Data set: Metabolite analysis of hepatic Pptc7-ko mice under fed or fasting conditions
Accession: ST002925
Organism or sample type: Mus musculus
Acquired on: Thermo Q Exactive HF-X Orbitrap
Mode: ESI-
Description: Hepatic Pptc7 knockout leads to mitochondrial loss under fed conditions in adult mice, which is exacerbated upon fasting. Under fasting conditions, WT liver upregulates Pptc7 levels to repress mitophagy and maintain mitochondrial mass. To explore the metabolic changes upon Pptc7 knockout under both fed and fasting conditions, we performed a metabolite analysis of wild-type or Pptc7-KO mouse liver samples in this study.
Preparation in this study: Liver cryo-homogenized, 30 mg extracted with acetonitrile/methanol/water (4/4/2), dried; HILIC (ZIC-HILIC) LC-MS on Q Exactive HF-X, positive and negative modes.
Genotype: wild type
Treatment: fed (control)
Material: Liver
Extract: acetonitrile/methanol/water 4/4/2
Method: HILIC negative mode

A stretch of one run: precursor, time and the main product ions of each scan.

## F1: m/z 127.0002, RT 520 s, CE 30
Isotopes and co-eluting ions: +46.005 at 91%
peakList <- data.frame(mz = c(59.0127),
  intensity = c(1000))

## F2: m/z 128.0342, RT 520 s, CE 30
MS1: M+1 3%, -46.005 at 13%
peakList <- data.frame(mz = c(82.0287, 128.0343),
  intensity = c(15, 1000))

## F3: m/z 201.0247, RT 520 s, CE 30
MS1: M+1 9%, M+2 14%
peakList <- data.frame(mz = c(59.0127, 157.0348, 201.0249),
  intensity = c(1000, 138, 289))

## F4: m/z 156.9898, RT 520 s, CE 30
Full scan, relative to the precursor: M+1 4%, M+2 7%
peakList <- data.frame(mz = c(59.0127, 112.9214),
  intensity = c(1000, 69))

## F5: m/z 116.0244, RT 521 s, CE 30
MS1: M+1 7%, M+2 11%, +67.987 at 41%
peakList <- data.frame(mz = c(65.0134, 89.0135, 116.0244),
  intensity = c(16, 184, 1000))

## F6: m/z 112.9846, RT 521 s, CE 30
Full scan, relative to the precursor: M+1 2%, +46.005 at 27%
peakList <- data.frame(mz = c(68.9946, 112.9845),
  intensity = c(1000, 49))

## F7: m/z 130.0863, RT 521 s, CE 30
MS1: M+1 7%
peakList <- data.frame(mz = c(61.9873, 130.0863),
  intensity = c(6, 1000))

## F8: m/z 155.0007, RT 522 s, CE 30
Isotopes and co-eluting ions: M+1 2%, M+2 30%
peakList <- data.frame(mz = c(59.0128),
  intensity = c(1000))

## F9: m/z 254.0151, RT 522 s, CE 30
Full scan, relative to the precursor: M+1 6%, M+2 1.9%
peakList <- data.frame(mz = c(61.9873),
  intensity = c(1000))

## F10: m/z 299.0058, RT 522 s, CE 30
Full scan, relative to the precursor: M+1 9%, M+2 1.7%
peakList <- data.frame(mz = c(59.0127, 174.9917, 217.0026),
  intensity = c(233, 149, 1000))

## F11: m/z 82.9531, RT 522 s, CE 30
peakList <- data.frame(mz = c(66.9582, 82.9532),
  intensity = c(35, 1000))

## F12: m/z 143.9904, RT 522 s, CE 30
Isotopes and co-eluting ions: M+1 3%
peakList <- data.frame(mz = c(61.9872, 71.0128, 72.0161, 74.0237, 125.9903, 141.9854),
  intensity = c(1000, 80, 85, 41, 155, 52))

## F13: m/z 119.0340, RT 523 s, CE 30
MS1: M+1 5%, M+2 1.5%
peakList <- data.frame(mz = c(56.7487, 58.2415, 61.9872, 67.6502, 94.0287, 95.6916, 97.7901, 107.2801),
  intensity = c(110, 111, 1000, 116, 281, 123, 99, 129))

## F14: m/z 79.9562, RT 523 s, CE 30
peakList <- data.frame(mz = c(51.6861, 63.5638, 64.4387, 75.6931, 79.9564),
  intensity = c(49, 60, 54, 52, 1000))

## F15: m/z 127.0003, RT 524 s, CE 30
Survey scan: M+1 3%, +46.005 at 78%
peakList <- data.frame(mz = c(59.0127, 127.0028),
  intensity = c(1000, 85))

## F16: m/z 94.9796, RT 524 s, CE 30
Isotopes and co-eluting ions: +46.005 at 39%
peakList <- data.frame(mz = c(76.9689, 94.9795),
  intensity = c(1000, 470))

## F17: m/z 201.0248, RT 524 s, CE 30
peakList <- data.frame(mz = c(59.0127, 157.0348, 201.0249),
  intensity = c(1000, 137, 312))

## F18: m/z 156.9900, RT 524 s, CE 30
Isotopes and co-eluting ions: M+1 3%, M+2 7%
peakList <- data.frame(mz = c(59.0127, 112.9215),
  intensity = c(1000, 63))

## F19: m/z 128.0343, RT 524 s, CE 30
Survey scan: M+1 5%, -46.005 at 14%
peakList <- data.frame(mz = c(82.0289, 85.0809, 86.0238, 128.0343),
  intensity = c(16, 7, 8, 1000))

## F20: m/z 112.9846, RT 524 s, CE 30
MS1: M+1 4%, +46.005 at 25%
peakList <- data.frame(mz = c(68.9946, 112.9845),
  intensity = c(1000, 57))

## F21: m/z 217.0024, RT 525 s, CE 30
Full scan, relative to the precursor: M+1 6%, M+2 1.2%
peakList <- data.frame(mz = c(59.0127, 173.0125, 174.9917, 217.0026),
  intensity = c(1000, 47, 463, 379))

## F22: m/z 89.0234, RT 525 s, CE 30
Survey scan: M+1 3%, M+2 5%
peakList <- data.frame(mz = c(71.0127, 87.0079, 89.0234),
  intensity = c(17, 13, 1000))

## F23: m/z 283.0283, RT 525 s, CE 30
peakList <- data.frame(mz = c(59.0127, 157.0347, 201.0249),
  intensity = c(306, 44, 1000))

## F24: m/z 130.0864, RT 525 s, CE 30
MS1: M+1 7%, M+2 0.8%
peakList <- data.frame(mz = c(129.9896, 130.0864),
  intensity = c(11, 1000))

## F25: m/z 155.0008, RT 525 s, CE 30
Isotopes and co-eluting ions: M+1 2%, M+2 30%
peakList <- data.frame(mz = c(59.0127),
  intensity = c(1000))

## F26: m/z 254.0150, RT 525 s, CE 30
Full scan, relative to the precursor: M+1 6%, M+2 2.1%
peakList <- data.frame(mz = c(61.9872),
  intensity = c(1000))

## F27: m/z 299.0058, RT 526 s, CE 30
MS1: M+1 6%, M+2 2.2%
peakList <- data.frame(mz = c(59.0127, 174.9916, 217.0025),
  intensity = c(213, 138, 1000))

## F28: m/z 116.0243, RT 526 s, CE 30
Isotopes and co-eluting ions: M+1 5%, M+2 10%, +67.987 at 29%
peakList <- data.frame(mz = c(65.0133, 89.0135, 116.0244),
  intensity = c(16, 177, 1000))

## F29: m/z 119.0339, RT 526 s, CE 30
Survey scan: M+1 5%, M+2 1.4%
peakList <- data.frame(mz = c(61.9873, 76.8852, 78.9604, 89.1180, 94.0288, 94.0844),
  intensity = c(1000, 100, 92, 103, 182, 105))

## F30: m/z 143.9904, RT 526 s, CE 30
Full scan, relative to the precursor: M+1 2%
peakList <- data.frame(mz = c(61.9873, 71.0128, 72.0161, 116.0243, 125.9904, 141.9856),
  intensity = c(1000, 80, 105, 54, 132, 70))

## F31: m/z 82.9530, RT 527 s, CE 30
peakList <- data.frame(mz = c(66.9581, 82.9531),
  intensity = c(37, 1000))

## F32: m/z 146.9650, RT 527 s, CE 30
peakList <- data.frame(mz = c(61.9872),
  intensity = c(1000))

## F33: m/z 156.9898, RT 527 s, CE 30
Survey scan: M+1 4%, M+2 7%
peakList <- data.frame(mz = c(59.0128, 112.9215),
  intensity = c(1000, 59))

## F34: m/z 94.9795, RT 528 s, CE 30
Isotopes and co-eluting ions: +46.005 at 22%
peakList <- data.frame(mz = c(76.9689, 94.9796),
  intensity = c(1000, 471))

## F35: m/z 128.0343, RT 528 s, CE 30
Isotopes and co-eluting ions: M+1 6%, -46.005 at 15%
peakList <- data.frame(mz = c(76.8728, 82.0288, 86.9476, 86.9723, 121.1102, 128.0343),
  intensity = c(6, 15, 6, 6, 7, 1000))

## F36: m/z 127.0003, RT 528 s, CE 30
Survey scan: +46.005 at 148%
peakList <- data.frame(mz = c(59.0127, 83.0130, 127.0029),
  intensity = c(1000, 119, 174))

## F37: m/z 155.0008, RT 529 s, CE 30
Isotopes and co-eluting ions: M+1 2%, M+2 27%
peakList <- data.frame(mz = c(59.0127),
  intensity = c(1000))

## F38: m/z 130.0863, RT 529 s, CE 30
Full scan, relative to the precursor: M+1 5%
peakList <- data.frame(mz = c(61.9872, 130.0864),
  intensity = c(11, 1000))

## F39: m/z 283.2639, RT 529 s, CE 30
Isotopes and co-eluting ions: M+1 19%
peakList <- data.frame(mz = c(59.0127, 201.0249, 283.2640),
  intensity = c(99, 308, 1000))

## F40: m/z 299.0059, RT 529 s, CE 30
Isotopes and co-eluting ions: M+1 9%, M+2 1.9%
peakList <- data.frame(mz = c(59.0127, 174.9917, 217.0026),
  intensity = c(207, 136, 1000))

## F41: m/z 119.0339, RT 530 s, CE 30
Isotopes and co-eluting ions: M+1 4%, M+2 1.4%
peakList <- data.frame(mz = c(61.9873, 79.9564, 89.0495, 90.9220, 93.0338, 94.0289),
  intensity = c(1000, 123, 97, 109, 127, 275))

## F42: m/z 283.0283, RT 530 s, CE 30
peakList <- data.frame(mz = c(59.0127, 201.0249),
  intensity = c(297, 1000))

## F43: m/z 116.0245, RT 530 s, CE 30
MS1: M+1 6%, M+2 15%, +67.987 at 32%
peakList <- data.frame(mz = c(65.0134, 74.0236, 89.0134, 116.0244),
  intensity = c(17, 10, 183, 1000))

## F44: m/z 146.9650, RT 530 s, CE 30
peakList <- data.frame(mz = c(61.9872),
  intensity = c(1000))

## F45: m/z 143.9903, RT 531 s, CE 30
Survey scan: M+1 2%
peakList <- data.frame(mz = c(61.9872, 71.0127, 72.0162, 113.9904, 125.9903, 141.9854),
  intensity = c(1000, 56, 66, 47, 150, 80))

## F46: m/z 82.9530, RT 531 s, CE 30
peakList <- data.frame(mz = c(66.9581, 82.9531),
  intensity = c(35, 1000))

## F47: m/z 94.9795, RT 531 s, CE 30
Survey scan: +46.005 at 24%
peakList <- data.frame(mz = c(76.9690, 94.9796),
  intensity = c(1000, 451))

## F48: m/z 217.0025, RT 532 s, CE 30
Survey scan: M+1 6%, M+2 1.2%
peakList <- data.frame(mz = c(59.0127, 173.0124, 174.9917, 217.0026),
  intensity = c(1000, 47, 420, 382))

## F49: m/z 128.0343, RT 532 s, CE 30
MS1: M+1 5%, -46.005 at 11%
peakList <- data.frame(mz = c(57.0334, 72.0524, 82.0287, 128.0344),
  intensity = c(7, 8, 13, 1000))

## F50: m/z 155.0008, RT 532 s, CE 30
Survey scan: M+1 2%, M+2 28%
peakList <- data.frame(mz = c(59.0127),
  intensity = c(1000))

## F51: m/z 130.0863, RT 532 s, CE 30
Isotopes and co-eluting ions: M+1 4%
peakList <- data.frame(mz = c(61.9873, 88.0393, 130.0865),
  intensity = c(15, 6, 1000))

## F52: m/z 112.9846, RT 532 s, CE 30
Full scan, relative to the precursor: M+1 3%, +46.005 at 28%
peakList <- data.frame(mz = c(68.9947, 85.0285, 112.9844),
  intensity = c(1000, 42, 49))

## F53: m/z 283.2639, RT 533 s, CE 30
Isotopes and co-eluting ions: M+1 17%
peakList <- data.frame(mz = c(59.0127, 157.0347, 201.0249, 283.2640),
  intensity = c(92, 15, 289, 1000))

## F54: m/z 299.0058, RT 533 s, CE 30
peakList <- data.frame(mz = c(59.0127, 174.9917, 217.0026),
  intensity = c(206, 139, 1000))

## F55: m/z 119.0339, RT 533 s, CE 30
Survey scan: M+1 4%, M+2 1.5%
peakList <- data.frame(mz = c(61.9872, 84.0431, 85.8846, 85.9503, 94.0288),
  intensity = c(1000, 116, 122, 112, 306))

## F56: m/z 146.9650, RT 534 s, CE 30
peakList <- data.frame(mz = c(61.9872),
  intensity = c(1000))

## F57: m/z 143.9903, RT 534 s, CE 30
peakList <- data.frame(mz = c(61.9872, 71.0127, 72.0161, 113.9902, 125.9906),
  intensity = c(1000, 68, 69, 45, 144))

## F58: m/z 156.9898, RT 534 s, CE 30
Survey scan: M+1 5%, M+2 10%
peakList <- data.frame(mz = c(59.0127, 112.9214),
  intensity = c(1000, 58))

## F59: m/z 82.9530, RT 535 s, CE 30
peakList <- data.frame(mz = c(66.9581, 82.9531),
  intensity = c(38, 1000))

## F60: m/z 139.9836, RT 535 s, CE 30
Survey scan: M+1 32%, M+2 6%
peakList <- data.frame(mz = c(59.0127, 76.0216, 95.9335, 139.9836),
  intensity = c(1000, 45, 322, 775))

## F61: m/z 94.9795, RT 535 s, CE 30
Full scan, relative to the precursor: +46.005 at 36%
peakList <- data.frame(mz = c(76.9690, 94.9796),
  intensity = c(1000, 453))

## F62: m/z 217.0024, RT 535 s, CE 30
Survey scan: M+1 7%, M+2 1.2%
peakList <- data.frame(mz = c(59.0127, 173.0124, 174.9916, 217.0025),
  intensity = c(1000, 48, 453, 410))

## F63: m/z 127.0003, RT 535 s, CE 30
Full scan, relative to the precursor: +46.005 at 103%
peakList <- data.frame(mz = c(59.0127, 109.8679, 115.9241, 127.0026),
  intensity = c(1000, 62, 63, 143))

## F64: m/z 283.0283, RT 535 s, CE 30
peakList <- data.frame(mz = c(59.0127, 157.0346, 201.0248),
  intensity = c(270, 41, 1000))

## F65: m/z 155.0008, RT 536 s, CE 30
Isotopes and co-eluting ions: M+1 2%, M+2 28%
peakList <- data.frame(mz = c(59.0127),
  intensity = c(1000))

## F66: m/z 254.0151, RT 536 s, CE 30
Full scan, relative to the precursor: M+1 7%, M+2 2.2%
peakList <- data.frame(mz = c(61.9872),
  intensity = c(1000))

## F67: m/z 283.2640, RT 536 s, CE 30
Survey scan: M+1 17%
peakList <- data.frame(mz = c(59.0127, 157.0345, 201.0249, 283.2641),
  intensity = c(102, 13, 296, 1000))

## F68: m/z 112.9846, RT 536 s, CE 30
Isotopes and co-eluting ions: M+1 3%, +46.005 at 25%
peakList <- data.frame(mz = c(68.9946, 85.0284, 112.9846),
  intensity = c(1000, 44, 68))

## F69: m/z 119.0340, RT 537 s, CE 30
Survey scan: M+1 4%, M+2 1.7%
peakList <- data.frame(mz = c(61.9872, 65.0355, 82.9797, 92.0479, 94.0289),
  intensity = c(1000, 128, 120, 149, 277))

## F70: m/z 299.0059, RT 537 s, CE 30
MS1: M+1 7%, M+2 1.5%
peakList <- data.frame(mz = c(59.0127, 61.9872, 174.9917, 217.0025),
  intensity = c(217, 48, 135, 1000))

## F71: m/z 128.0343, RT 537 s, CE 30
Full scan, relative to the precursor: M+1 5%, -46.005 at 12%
peakList <- data.frame(mz = c(67.0179, 82.0287, 82.0346, 128.0344),
  intensity = c(8, 18, 8, 1000))

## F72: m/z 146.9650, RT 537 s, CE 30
peakList <- data.frame(mz = c(61.9873),
  intensity = c(1000))

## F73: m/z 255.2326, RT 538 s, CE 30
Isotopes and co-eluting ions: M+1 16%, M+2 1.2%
peakList <- data.frame(mz = c(61.9872, 154.9465, 172.9571, 194.9393, 236.9379, 255.2328),
  intensity = c(63, 35, 34, 6, 12, 1000))

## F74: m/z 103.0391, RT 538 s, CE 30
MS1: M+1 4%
peakList <- data.frame(mz = c(57.0335, 59.0127, 73.0284, 103.0390),
  intensity = c(131, 1000, 42, 412))

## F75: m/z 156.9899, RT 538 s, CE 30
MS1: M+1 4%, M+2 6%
peakList <- data.frame(mz = c(59.0128, 112.9215),
  intensity = c(1000, 50))

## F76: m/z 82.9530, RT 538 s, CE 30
peakList <- data.frame(mz = c(66.9581, 82.9531),
  intensity = c(35, 1000))

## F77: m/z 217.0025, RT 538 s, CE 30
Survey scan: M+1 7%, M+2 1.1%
peakList <- data.frame(mz = c(59.0127, 173.0125, 174.9917, 217.0026),
  intensity = c(1000, 49, 426, 368))

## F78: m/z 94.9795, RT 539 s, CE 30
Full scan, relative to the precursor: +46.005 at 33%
peakList <- data.frame(mz = c(76.9689, 94.9796),
  intensity = c(1000, 457))

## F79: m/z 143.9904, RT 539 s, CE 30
peakList <- data.frame(mz = c(61.9872, 71.0127, 72.0160, 74.0237, 125.9903, 141.9854),
  intensity = c(1000, 56, 109, 44, 126, 72))

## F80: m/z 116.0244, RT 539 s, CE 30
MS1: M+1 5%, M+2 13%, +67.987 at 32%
peakList <- data.frame(mz = c(65.0134, 74.0236, 89.0134, 116.0244),
  intensity = c(18, 18, 171, 1000))

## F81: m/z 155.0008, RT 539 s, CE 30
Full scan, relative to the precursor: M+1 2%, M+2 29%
peakList <- data.frame(mz = c(59.0127),
  intensity = c(1000))

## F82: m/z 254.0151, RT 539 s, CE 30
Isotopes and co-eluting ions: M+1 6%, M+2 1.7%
peakList <- data.frame(mz = c(61.9872),
  intensity = c(1000))

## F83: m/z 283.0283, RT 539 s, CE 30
peakList <- data.frame(mz = c(59.0127, 201.0250),
  intensity = c(288, 1000))

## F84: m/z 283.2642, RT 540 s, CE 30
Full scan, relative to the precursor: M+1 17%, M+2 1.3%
peakList <- data.frame(mz = c(59.0127, 157.0348, 201.0250, 283.2642),
  intensity = c(96, 13, 287, 1000))

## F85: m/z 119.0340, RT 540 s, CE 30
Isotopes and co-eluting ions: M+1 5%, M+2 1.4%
peakList <- data.frame(mz = c(61.9872, 84.0822, 85.8933, 85.9627, 94.0288),
  intensity = c(1000, 113, 158, 146, 362))

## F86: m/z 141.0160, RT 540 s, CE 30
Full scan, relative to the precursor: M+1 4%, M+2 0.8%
peakList <- data.frame(mz = c(59.0127),
  intensity = c(1000))

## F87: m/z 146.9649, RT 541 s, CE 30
peakList <- data.frame(mz = c(61.9872),
  intensity = c(1000))

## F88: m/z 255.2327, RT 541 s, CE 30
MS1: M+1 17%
peakList <- data.frame(mz = c(61.9872, 154.9465, 172.9571, 194.9392, 236.9375, 255.2328),
  intensity = c(62, 34, 34, 6, 14, 1000))

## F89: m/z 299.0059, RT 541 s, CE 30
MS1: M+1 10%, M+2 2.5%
peakList <- data.frame(mz = c(59.0127, 174.9917, 217.0026),
  intensity = c(210, 153, 1000))

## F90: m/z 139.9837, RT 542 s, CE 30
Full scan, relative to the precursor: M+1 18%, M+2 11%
peakList <- data.frame(mz = c(59.0128, 76.0217, 95.9335, 139.9836),
  intensity = c(960, 51, 422, 1000))

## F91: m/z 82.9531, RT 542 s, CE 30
peakList <- data.frame(mz = c(66.9582, 82.9532),
  intensity = c(36, 1000))
